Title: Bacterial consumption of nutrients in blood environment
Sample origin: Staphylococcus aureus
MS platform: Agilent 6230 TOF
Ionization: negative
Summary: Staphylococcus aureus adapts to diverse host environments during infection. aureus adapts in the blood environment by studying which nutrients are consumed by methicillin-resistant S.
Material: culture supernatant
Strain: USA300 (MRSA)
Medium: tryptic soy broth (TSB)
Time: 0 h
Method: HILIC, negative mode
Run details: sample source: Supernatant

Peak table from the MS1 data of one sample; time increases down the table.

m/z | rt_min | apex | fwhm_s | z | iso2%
1021.635 | 22.73 | 9.5e3 | 11 | - | -
192.939 | 22.80 | 9.9e3 | 13 | - | -
240.955 | 22.92 | 6.9e3 | 8 | - | -
366.914 | 22.92 | 6.7e3 | 8 | - | -
90.130 | 22.93 | 1.2e4 | 12 | - | -
357.002 | 22.93 | 8.6e3 | 5 | - | -
222.872 | 23.03 | 7.3e3 | 8 | - | -
164.918 | 23.03 | 6.9e3 | 17 | - | -
209.972 | 23.08 | 2.6e4 | 68 | - | -
209.934 | 23.15 | 1.6e4 | 68 | - | -
246.926 | 23.20 | 6.7e3 | 41 | - | -
164.918 | 23.20 | 6.6e3 | 20 | - | -
296.907 | 23.23 | 8.3e3 | 8 | - | -
103.972 | 23.25 | 7.5e3 | 82 | - | -
240.954 | 23.30 | 6.6e3 | 15 | - | -
348.928 | 23.33 | 7.4e3 | 118 | - | -
1035.812 | 23.37 | 7.1e3 | 13 | - | -
222.875 | 23.40 | 6.8e3 | 19 | - | -
1022.786 | 23.42 | 7.0e3 | 7 | - | -
296.903 | 23.45 | 9.6e3 | 9 | - | -
172.860 | 23.65 | 8.5e3 | 19 | - | -
111.866 | 23.73 | 1.0e4 | 24 | - | -
154.886 | 23.82 | 1.0e4 | 87 | - | -
209.966 | 23.85 | 2.6e4 | 8 | - | -
